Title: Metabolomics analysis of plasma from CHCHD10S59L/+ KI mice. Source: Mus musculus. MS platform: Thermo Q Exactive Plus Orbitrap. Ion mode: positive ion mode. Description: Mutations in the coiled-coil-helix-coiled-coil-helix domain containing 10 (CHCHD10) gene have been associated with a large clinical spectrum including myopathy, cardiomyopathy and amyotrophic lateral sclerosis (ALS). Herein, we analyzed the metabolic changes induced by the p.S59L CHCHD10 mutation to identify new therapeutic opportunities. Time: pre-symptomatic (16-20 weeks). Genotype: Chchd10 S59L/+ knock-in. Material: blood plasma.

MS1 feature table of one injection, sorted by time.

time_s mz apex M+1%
785 114.092 5.7e5 -
786 442.185 4.8e5 22
786 60.045 6.3e5 -
787 102.055 1.3e6 5
787 95.061 6.0e5 -
787 61.041 7.8e5 -
789 61.041 7.6e5 -
789 114.092 5.0e5 -
790 434.750 1.9e6 18
790 114.067 9.0e5 -
790 231.171 7.7e5 -
790 233.114 6.8e5 -
790 95.061 1.7e6 -
790 151.036 5.4e5 -
790 114.092 5.3e5 -
791 113.964 6.2e5 -
791 382.163 3.1e6 17
791 332.146 2.7e6 14
792 397.209 1.2e6 -
792 386.158 6.8e5 16
792 369.214 8.2e5 -
793 244.166 2.8e6 13
793 61.041 7.5e5 -
793 132.066 7.2e5 -
793 86.061 6.5e5 -
794 113.964 6.6e5 -
794 136.112 4.9e5 -
795 104.108 1.1e6 -
795 113.108 1.3e6 10
795 420.179 4.8e5 27
796 249.109 1.6e6 -
796 230.150 1.4e6 13
796 132.066 7.3e5 -
796 86.061 6.1e5 -
797 293.099 1.4e6 13
797 132.066 8.2e5 -
798 102.055 1.1e6 -
798 359.008 2.2e6 13
798 95.061 1.3e6 -
798 201.124 6.3e5 11
798 384.143 6.3e5 15
798 320.146 5.7e5 -
799 93.045 6.5e5 -
799 215.067 5.0e5 -
799 111.075 1.8e6 -
799 111.056 4.8e5 -
799 244.095 8.2e5 -
799 61.041 6.4e5 -
799 88.076 1.3e6 -
800 176.129 4.8e5 -
800 102.056 1.1e6 6
800 297.007 3.5e6 10
800 372.143 2.5e6 16
800 122.097 2.1e6 -
800 301.002 1.4e6 13
800 93.045 7.4e5 -
801 88.076 1.4e6 -
801 337.172 9.0e5 17
801 302.135 5.0e5 -
801 74.097 7.5e5 -
802 157.074 9.2e5 -
802 158.081 1.5e6 9
802 274.140 1.0e6 -
803 83.061 1.9e6 5
803 132.102 1.4e6 -
803 147.113 8.6e5 -
803 413.745 6.1e5 42
804 102.055 9.4e5 -
804 372.250 6.8e5 -
804 93.045 5.1e5 -
804 274.112 6.9e5 12
804 384.179 1.0e6 21
805 104.108 1.3e6 -
806 88.076 1.3e6 -
806 285.070 7.6e5 -
806 61.041 6.9e5 -
807 370.164 2.5e6 17
808 114.067 1.1e6 -
808 124.087 4.9e5 -
808 61.041 6.8e5 -
809 265.192 6.2e5 -
810 104.108 1.2e6 7
810 102.056 9.6e5 6
811 145.097 1.1e6 -
811 114.092 6.2e5 -
812 368.148 2.8e6 -
812 106.087 1.8e6 -
812 112.076 5.7e5 -
813 373.146 2.1e6 -
813 61.041 6.9e5 -
813 546.255 7.0e5 27
814 314.137 1.7e6 14
814 72.082 5.2e5 -
814 158.093 3.5e6 8
814 130.098 2.0e6 -
815 176.117 2.5e6 7
815 70.066 1.4e6 8
815 74.097 7.5e5 -
815 132.102 1.3e6 -
815 462.117 6.0e5 22
